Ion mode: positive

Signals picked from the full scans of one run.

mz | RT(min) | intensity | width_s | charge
520.476 | 16.38 | 2.0e1 | 9 | -
528.550 | 16.38 | 1.6e1 | 9 | -
143.963 | 16.39 | 2.9e1 | 5 | -
496.493 | 16.39 | 2.7e1 | 3 | -
637.635 | 16.39 | 2.2e1 | 4 | -
564.556 | 16.40 | 5.1e1 | 4 | 1
608.606 | 16.40 | 4.5e1 | 2 | -
632.618 | 16.40 | 3.4e1 | 4 | -
229.139 | 16.40 | 3.0e1 | 4 | -
553.559 | 16.40 | 2.4e1 | 8 | -
688.687 | 16.40 | 2.2e1 | 5 | -
523.504 | 16.40 | 1.8e1 | 3 | -
542.552 | 16.40 | 1.8e1 | 12 | -
720.725 | 16.40 | 1.7e1 | 5 | -
675.656 | 16.40 | 1.7e1 | 5 | -
549.530 | 16.40 | 1.6e1 | 4 | -
441.310 | 16.41 | 4.4e1 | 14 | -
554.568 | 16.41 | 4.1e1 | 15 | -
453.797 | 16.41 | 2.6e1 | 2 | -
510.511 | 16.41 | 2.5e1 | 3 | -
532.478 | 16.41 | 2.0e1 | 4 | -
558.496 | 16.41 | 1.7e1 | 7 | -
604.578 | 16.41 | 5.3e1 | 6 | 1
595.596 | 16.41 | 2.9e1 | 8 | -
569.591 | 16.41 | 2.2e1 | 4 | -
623.629 | 16.41 | 2.0e1 | 2 | -
338.346 | 16.41 | 1.9e1 | 4 | -
666.692 | 16.41 | 1.6e1 | 7 | -
580.576 | 16.42 | 5.4e1 | 4 | -
567.574 | 16.42 | 2.9e1 | 4 | -
617.580 | 16.42 | 1.9e1 | 7 | -
383.278 | 16.42 | 1.7e1 | 6 | -
537.517 | 16.42 | 1.5e1 | 5 | -
413.267 | 16.43 | 3.4e1 | 5 | -
648.640 | 16.43 | 3.3e1 | 9 | -
634.633 | 16.44 | 4.2e1 | 28 | -
273.173 | 16.44 | 3.5e1 | 5 | -
588.547 | 16.44 | 3.4e1 | 18 | -
624.634 | 16.44 | 3.0e1 | 5 | -
621.613 | 16.44 | 2.6e1 | 5 | -
663.670 | 16.44 | 2.6e1 | 4 | -
515.360 | 16.44 | 2.2e1 | 4 | -
647.631 | 16.44 | 1.9e1 | 4 | -
604.578 | 16.45 | 5.3e1 | 6 | 1
608.607 | 16.45 | 4.5e1 | 3 | -
215.130 | 16.45 | 3.1e1 | 4 | -
399.304 | 16.45 | 2.7e1 | 4 | -
577.557 | 16.45 | 1.8e1 | 5 | -
494.475 | 16.45 | 1.7e1 | 5 | -
618.605 | 16.46 | 4.8e1 | 5 | -
632.608 | 16.46 | 4.5e1 | 6 | -
226.952 | 16.46 | 3.6e1 | 6 | -
581.575 | 16.46 | 3.2e1 | 10 | -
548.511 | 16.46 | 2.7e1 | 3 | -
526.532 | 16.46 | 3.2e1 | 5 | -
512.516 | 16.46 | 2.5e1 | 6 | -
508.500 | 16.46 | 2.2e1 | 3 | -
659.624 | 16.46 | 1.5e1 | 3 | -
140.960 | 16.46 | 1.5e1 | 3 | -
639.654 | 16.46 | 1.5e1 | 4 | -
578.560 | 16.47 | 4.9e1 | 6 | -
534.496 | 16.47 | 2.7e1 | 4 | -
471.326 | 16.47 | 2.3e1 | 3 | -
570.601 | 16.47 | 1.9e1 | 10 | -
623.642 | 16.47 | 1.6e1 | 4 | -
667.686 | 16.47 | 1.5e1 | 4 | -
182.985 | 16.48 | 4.7e1 | 7 | -
567.567 | 16.48 | 2.9e1 | 5 | -
399.312 | 16.48 | 2.7e1 | 5 | -
637.656 | 16.48 | 2.5e1 | 5 | -
145.959 | 16.48 | 1.8e1 | 4 | -
574.532 | 16.49 | 3.1e1 | 9 | -
580.584 | 16.50 | 6.0e1 | 10 | -
550.531 | 16.50 | 5.2e1 | 16 | -
608.618 | 16.50 | 5.2e1 | 6 | -
616.581 | 16.50 | 3.6e1 | 6 | -
536.511 | 16.50 | 2.9e1 | 6 | -
397.303 | 16.50 | 1.9e1 | 3 | -
484.483 | 16.50 | 1.7e1 | 4 | -
539.539 | 16.50 | 1.6e1 | 16 | -
186.151 | 16.50 | 1.5e1 | 12 | -
1199.771 | 16.51 | 2.2e1 | 4 | -
678.679 | 16.51 | 2.2e1 | 8 | -
583.611 | 16.51 | 2.0e1 | 5 | -
338.341 | 16.51 | 1.8e1 | 4 | -
600.563 | 16.51 | 1.7e1 | 5 | -
494.466 | 16.51 | 1.6e1 | 4 | -
663.655 | 16.51 | 1.5e1 | 4 | -
660.648 | 16.52 | 2.9e1 | 4 | -
512.522 | 16.52 | 2.3e1 | 5 | -
560.518 | 16.52 | 2.2e1 | 5 | -
541.558 | 16.52 | 2.0e1 | 7 | -
506.469 | 16.52 | 1.9e1 | 6 | -
549.510 | 16.52 | 1.8e1 | 6 | -
672.644 | 16.52 | 1.5e1 | 5 | -
144.985 | 16.52 | 6.8e1 | 45 | -
644.615 | 16.52 | 3.0e1 | 13 | -
595.615 | 16.52 | 2.0e1 | 3 | -
690.704 | 16.52 | 2.0e1 | 9 | -
112.085 | 16.52 | 1.5e1 | 8 | -
642.592 | 16.52 | 1.5e1 | 6 | -
273.168 | 16.53 | 4.5e1 | 7 | -
554.560 | 16.53 | 4.3e1 | 9 | -
524.516 | 16.53 | 3.5e1 | 7 | -
607.596 | 16.53 | 2.7e1 | 11 | -
593.588 | 16.53 | 2.3e1 | 3 | -
686.658 | 16.53 | 1.9e1 | 13 | -
625.644 | 16.53 | 1.8e1 | 5 | -
564.550 | 16.54 | 5.3e1 | 11 | 1
522.502 | 16.54 | 2.4e1 | 8 | -
590.569 | 16.55 | 5.0e1 | 14 | 1
618.592 | 16.55 | 4.3e1 | 11 | -
579.568 | 16.55 | 3.2e1 | 13 | -
103.959 | 16.55 | 2.6e1 | 13 | -
633.611 | 16.55 | 2.1e1 | 7 | -
677.696 | 16.55 | 1.4e1 | 5 | -
536.523 | 16.56 | 2.9e1 | 6 | -
595.598 | 16.56 | 2.5e1 | 4 | -
520.489 | 16.56 | 1.9e1 | 4 | -
569.586 | 16.56 | 1.9e1 | 13 | -
554.569 | 16.57 | 4.0e1 | 15 | -
112.019 | 16.57 | 3.4e1 | 3 | -
562.531 | 16.57 | 2.8e1 | 7 | -
614.551 | 16.57 | 2.5e1 | 9 | -
642.599 | 16.57 | 1.8e1 | 5 | -
182.980 | 16.57 | 3.5e1 | 3 | -
512.508 | 16.57 | 2.4e1 | 4 | -
624.650 | 16.57 | 2.3e1 | 5 | -
628.585 | 16.57 | 1.9e1 | 7 | -
217.106 | 16.57 | 1.9e1 | 13 | -
170.095 | 16.57 | 1.5e1 | 9 | -
664.674 | 16.58 | 3.2e1 | 14 | -
556.576 | 16.58 | 2.1e1 | 7 | -
355.277 | 16.58 | 1.9e1 | 17 | -
670.641 | 16.58 | 1.4e1 | 6 | -
594.592 | 16.59 | 5.8e1 | 3 | -
592.588 | 16.59 | 5.6e1 | 8 | -
622.627 | 16.59 | 4.7e1 | 11 | 1
413.278 | 16.59 | 4.1e1 | 6 | -
441.307 | 16.59 | 3.6e1 | 13 | -
506.462 | 16.59 | 1.7e1 | 3 | -
575.417 | 16.59 | 1.5e1 | 5 | -
535.511 | 16.59 | 1.4e1 | 5 | -
548.523 | 16.60 | 3.2e1 | 9 | 1
560.514 | 16.60 | 2.8e1 | 4 | -
443.328 | 16.60 | 2.6e1 | 7 | -
112.017 | 16.60 | 2.4e1 | 7 | -
143.960 | 16.60 | 2.0e1 | 7 | -
617.576 | 16.60 | 1.8e1 | 8 | -
273.172 | 16.61 | 3.6e1 | 5 | -
692.703 | 16.61 | 2.6e1 | 6 | -
498.503 | 16.61 | 1.9e1 | 3 | -
718.733 | 16.61 | 1.5e1 | 4 | -
566.566 | 16.62 | 5.2e1 | 24 | 1
538.530 | 16.62 | 3.6e1 | 17 | -
158.965 | 16.62 | 3.5e1 | 17 | -
536.525 | 16.62 | 3.4e1 | 7 | -
215.129 | 16.62 | 2.8e1 | 6 | -
257.137 | 16.62 | 2.2e1 | 10 | -
605.591 | 16.62 | 2.1e1 | 8 | -
496.492 | 16.62 | 1.9e1 | 3 | -
112.090 | 16.62 | 1.8e1 | 12 | -
678.671 | 16.62 | 1.6e1 | 6 | -
362.925 | 16.63 | 1.5e1 | 4 | -
646.626 | 16.63 | 3.4e1 | 10 | -
427.303 | 16.63 | 2.5e1 | 3 | -
662.674 | 16.63 | 2.4e1 | 3 | -
674.662 | 16.63 | 2.0e1 | 6 | -
652.682 | 16.63 | 1.9e1 | 5 | 1
555.569 | 16.63 | 1.9e1 | 11 | -
563.537 | 16.63 | 1.9e1 | 5 | -
112.086 | 16.63 | 1.8e1 | 7 | -
631.588 | 16.63 | 1.4e1 | 5 | -
606.604 | 16.64 | 5.1e1 | 14 | -
648.646 | 16.65 | 3.6e1 | 29 | -
616.585 | 16.65 | 3.5e1 | 10 | -
580.579 | 16.66 | 4.7e1 | 4 | -
399.309 | 16.66 | 3.9e1 | 4 | -
636.641 | 16.66 | 3.2e1 | 7 | -
593.576 | 16.66 | 2.7e1 | 12 | -
637.659 | 16.66 | 2.0e1 | 4 | -
588.562 | 16.67 | 2.4e1 | 3 | -
610.623 | 16.68 | 3.0e1 | 19 | -
595.596 | 16.68 | 2.5e1 | 2 | -
362.934 | 16.68 | 2.2e1 | 9 | -
182.189 | 16.68 | 2.4e1 | 8 | -
578.568 | 16.69 | 4.8e1 | 14 | -
615.140 | 16.69 | 2.4e1 | 4 | -
567.569 | 16.69 | 1.8e1 | 4 | -
612.187 | 16.70 | 6.0e1 | 8 | -
429.253 | 16.70 | 3.4e1 | 4 | -
167.035 | 16.70 | 3.3e1 | 4 | -
436.348 | 16.70 | 3.1e1 | 2 | -
534.501 | 16.70 | 2.3e1 | 14 | -
553.560 | 16.70 | 1.4e1 | 2 | -
487.358 | 16.71 | 2.9e1 | 5 | -
581.583 | 16.71 | 2.7e1 | 6 | -
640.214 | 16.71 | 1.8e1 | 4 | -
684.642 | 16.71 | 1.5e1 | 3 | -
667.700 | 16.71 | 1.5e1 | 3 | -
406.335 | 16.71 | 1.5e1 | 7 | -
304.976 | 16.72 | 2.3e1 | 4 | -
583.599 | 16.72 | 1.9e1 | 13 | -
625.642 | 16.72 | 1.5e1 | 8 | -
624.200 | 16.73 | 4.4e1 | 10 | -
615.159 | 16.73 | 2.9e1 | 7 | -
688.680 | 16.73 | 1.5e1 | 4 | -
265.966 | 16.74 | 5.3e1 | 20 | -
658.635 | 16.74 | 2.4e1 | 4 | -
677.685 | 16.74 | 1.9e1 | 5 | -
586.539 | 16.74 | 1.8e1 | 5 | -
537.519 | 16.74 | 1.5e1 | 7 | -
608.610 | 16.74 | 5.0e1 | 13 | -
141.963 | 16.74 | 4.2e1 | 4 | -
576.556 | 16.74 | 3.3e1 | 7 | -
229.144 | 16.74 | 3.1e1 | 5 | -
575.417 | 16.74 | 1.6e1 | 5 | -
595.598 | 16.75 | 3.2e1 | 3 | -
469.919 | 16.75 | 2.4e1 | 5 | -
136.028 | 16.75 | 1.6e1 | 4 | -
443.331 | 16.76 | 2.3e1 | 6 | -
638.213 | 16.76 | 2.2e1 | 6 | -
676.664 | 16.76 | 2.0e1 | 7 | -
197.976 | 16.76 | 1.7e1 | 9 | -
630.593 | 16.77 | 2.9e1 | 13 | 1
430.915 | 16.77 | 2.8e1 | 8 | -
616.580 | 16.77 | 2.4e1 | 2 | 1
600.552 | 16.77 | 1.9e1 | 6 | -
613.196 | 16.77 | 1.7e1 | 5 | -
522.503 | 16.78 | 2.8e1 | 7 | -
630.583 | 16.78 | 2.6e1 | 3 | 1
588.547 | 16.78 | 2.2e1 | 9 | -
338.343 | 16.78 | 1.8e1 | 9 | -
604.574 | 16.79 | 4.1e1 | 5 | -
622.632 | 16.79 | 3.9e1 | 13 | -
215.128 | 16.79 | 3.0e1 | 8 | -
512.522 | 16.79 | 2.5e1 | 11 | -
526.543 | 16.79 | 2.3e1 | 4 | -
664.679 | 16.79 | 2.2e1 | 9 | -
635.630 | 16.79 | 1.9e1 | 5 | -
690.688 | 16.79 | 1.8e1 | 4 | -
146.980 | 16.79 | 2.7e1 | 7 | -
579.570 | 16.79 | 2.7e1 | 8 | -
674.669 | 16.79 | 2.4e1 | 5 | -
577.547 | 16.79 | 1.8e1 | 4 | -
603.572 | 16.79 | 1.5e1 | 5 | -
640.583 | 16.79 | 1.5e1 | 4 | -
663.650 | 16.79 | 1.4e1 | 4 | -
581.594 | 16.80 | 2.2e1 | 9 | -
415.274 | 16.80 | 1.9e1 | 3 | -
591.562 | 16.80 | 1.9e1 | 6 | -
632.617 | 16.81 | 4.4e1 | 15 | -
355.282 | 16.81 | 2.5e1 | 8 | -
304.972 | 16.81 | 2.3e1 | 4 | -
651.661 | 16.81 | 1.8e1 | 3 | -
620.615 | 16.82 | 4.5e1 | 15 | -
399.306 | 16.82 | 3.4e1 | 6 | -
304.979 | 16.82 | 2.5e1 | 6 | -
628.581 | 16.82 | 2.3e1 | 4 | -
401.944 | 16.82 | 2.1e1 | 5 | -
226.952 | 16.83 | 6.5e1 | 5 | -
634.639 | 16.83 | 3.6e1 | 3 | -
602.571 | 16.83 | 2.5e1 | 6 | -
362.929 | 16.83 | 2.2e1 | 4 | -
565.548 | 16.83 | 2.1e1 | 9 | -
539.530 | 16.83 | 1.8e1 | 3 | -
498.493 | 16.83 | 1.6e1 | 3 | -
537.910 | 16.83 | 1.5e1 | 8 | -
550.540 | 16.84 | 3.5e1 | 4 | -
430.922 | 16.84 | 3.1e1 | 6 | -
614.552 | 16.84 | 2.3e1 | 4 | -
678.697 | 16.84 | 1.9e1 | 3 | -
642.607 | 16.84 | 1.9e1 | 4 | -
197.970 | 16.84 | 1.5e1 | 5 | -
558.491 | 16.84 | 1.4e1 | 4 | -
548.524 | 16.85 | 2.7e1 | 9 | -
217.108 | 16.85 | 2.5e1 | 7 | -
471.339 | 16.85 | 1.9e1 | 8 | -
515.355 | 16.85 | 1.9e1 | 5 | -
527.534 | 16.85 | 1.7e1 | 5 | -
521.488 | 16.85 | 1.5e1 | 3 | -
592.586 | 16.85 | 5.4e1 | 4 | -
562.543 | 16.85 | 3.2e1 | 6 | -
146.984 | 16.85 | 2.9e1 | 4 | -
555.568 | 16.85 | 2.0e1 | 3 | -
676.675 | 16.85 | 1.8e1 | 3 | -
596.610 | 16.86 | 5.2e1 | 15 | -
273.173 | 16.86 | 3.9e1 | 5 | -
646.624 | 16.86 | 3.4e1 | 7 | -
576.547 | 16.86 | 3.1e1 | 16 | -
630.602 | 16.86 | 3.1e1 | 5 | -
602.562 | 16.86 | 2.8e1 | 11 | -
662.651 | 16.86 | 2.5e1 | 6 | -
672.647 | 16.86 | 2.0e1 | 10 | -
621.629 | 16.86 | 1.7e1 | 5 | -
647.640 | 16.86 | 1.4e1 | 3 | -
538.536 | 16.87 | 3.9e1 | 5 | 1
441.306 | 16.87 | 3.8e1 | 6 | -
215.128 | 16.87 | 2.9e1 | 5 | -
662.662 | 16.87 | 2.9e1 | 16 | -
540.546 | 16.87 | 2.9e1 | 5 | -
588.564 | 16.87 | 2.1e1 | 4 | -
765.477 | 16.87 | 1.8e1 | 9 | -
686.651 | 16.87 | 1.7e1 | 5 | -
552.555 | 16.88 | 3.9e1 | 9 | -
229.140 | 16.88 | 3.8e1 | 5 | -
574.535 | 16.88 | 3.8e1 | 5 | -
553.549 | 16.88 | 2.1e1 | 6 | -
821.542 | 16.88 | 2.1e1 | 2 | -
508.488 | 16.88 | 1.9e1 | 11 | -
383.269 | 16.88 | 1.9e1 | 4 | -
618.601 | 16.89 | 4.1e1 | 23 | -
526.538 | 16.89 | 3.2e1 | 5 | -
650.659 | 16.89 | 3.2e1 | 20 | -
609.622 | 16.89 | 2.2e1 | 10 | -
635.627 | 16.89 | 2.2e1 | 6 | -
554.562 | 16.90 | 3.8e1 | 9 | -
607.599 | 16.90 | 2.8e1 | 4 | -
542.570 | 16.90 | 1.6e1 | 6 | 1
568.579 | 16.90 | 4.0e1 | 12 | 1
621.427 | 16.90 | 3.9e1 | 7 | -
560.518 | 16.90 | 2.5e1 | 10 | -
638.662 | 16.90 | 2.3e1 | 6 | 1
338.345 | 16.90 | 2.2e1 | 3 | -
637.651 | 16.90 | 1.9e1 | 6 | -
676.687 | 16.90 | 1.9e1 | 4 | -
550.532 | 16.91 | 3.9e1 | 7 | -
522.504 | 16.91 | 2.7e1 | 9 | -
182.192 | 16.91 | 2.7e1 | 8 | -
593.579 | 16.91 | 2.5e1 | 9 | -
623.637 | 16.91 | 2.4e1 | 10 | -
546.499 | 16.91 | 2.3e1 | 5 | -
520.476 | 16.91 | 1.8e1 | 4 | -
427.289 | 16.92 | 4.3e1 | 9 | -
616.578 | 16.92 | 3.1e1 | 6 | -
660.643 | 16.92 | 3.0e1 | 15 | -
551.535 | 16.92 | 2.5e1 | 11 | -
494.470 | 16.92 | 1.7e1 | 9 | -
414.268 | 16.93 | 4.1e1 | 8 | -
704.706 | 16.93 | 1.4e1 | 6 | -
592.577 | 16.94 | 5.9e1 | 3 | -
608.605 | 16.94 | 5.5e1 | 9 | -
550.184 | 16.94 | 2.3e1 | 7 | -
591.570 | 16.94 | 2.0e1 | 4 | -
605.574 | 16.94 | 1.8e1 | 6 | -
182.986 | 16.94 | 1.5e1 | 10 | -
624.646 | 16.95 | 3.6e1 | 14 | -
430.911 | 16.95 | 3.5e1 | 5 | -
566.891 | 16.95 | 2.1e1 | 8 | -
600.546 | 16.95 | 2.0e1 | 4 | -
549.524 | 16.95 | 2.0e1 | 6 | -
111.017 | 16.95 | 1.6e1 | 4 | -
614.562 | 16.95 | 1.5e1 | 4 | -
552.546 | 16.96 | 4.3e1 | 7 | -
129.988 | 16.96 | 3.5e1 | 32 | -
399.313 | 16.96 | 3.0e1 | 7 | -
469.931 | 16.96 | 2.6e1 | 6 | -
362.930 | 16.96 | 2.5e1 | 7 | -
647.640 | 16.96 | 2.1e1 | 5 | -
565.555 | 16.96 | 1.9e1 | 3 | -
645.600 | 16.96 | 1.7e1 | 11 | -
566.569 | 16.96 | 4.7e1 | 5 | -
604.580 | 16.96 | 3.5e1 | 5 | -
630.588 | 16.96 | 2.9e1 | 5 | -
215.127 | 16.96 | 2.6e1 | 8 | -
633.621 | 16.96 | 2.3e1 | 3 | -
355.287 | 16.96 | 2.0e1 | 6 | -
563.540 | 16.96 | 1.8e1 | 3 | -
598.620 | 16.97 | 1.6e1 | 5 | -
634.627 | 16.98 | 4.2e1 | 10 | -
304.974 | 16.98 | 2.3e1 | 5 | -
688.663 | 16.98 | 2.1e1 | 8 | -
570.601 | 16.98 | 2.1e1 | 5 | -
718.718 | 16.98 | 1.6e1 | 8 | -
385.280 | 16.99 | 1.9e1 | 5 | -
359.237 | 16.99 | 1.6e1 | 8 | -
550.538 | 17.00 | 3.9e1 | 4 | -
536.514 | 17.00 | 3.7e1 | 7 | -
443.327 | 17.00 | 3.4e1 | 5 | -
661.648 | 17.00 | 1.8e1 | 6 | -
430.921 | 17.01 | 3.9e1 | 4 | -
596.610 | 17.01 | 3.6e1 | 4 | 1
506.470 | 17.01 | 1.7e1 | 7 | -
498.899 | 17.01 | 1.6e1 | 6 | -
359.243 | 17.01 | 1.6e1 | 6 | -
575.526 | 17.01 | 1.5e1 | 3 | -
708.172 | 17.01 | 4.8e1 | 3 | -
635.636 | 17.01 | 2.8e1 | 6 | -
604.572 | 17.02 | 4.9e1 | 3 | -
632.619 | 17.02 | 4.3e1 | 10 | -
562.539 | 17.02 | 3.6e1 | 7 | -
526.532 | 17.02 | 3.4e1 | 5 | -
607.606 | 17.02 | 2.9e1 | 3 | -
487.365 | 17.02 | 2.5e1 | 6 | -
531.385 | 17.02 | 2.5e1 | 7 | -
670.623 | 17.02 | 2.3e1 | 10 | -
331.214 | 17.02 | 1.6e1 | 7 | -
574.530 | 17.03 | 2.8e1 | 3 | -
609.615 | 17.03 | 2.5e1 | 3 | -
647.459 | 17.03 | 1.8e1 | 5 | -
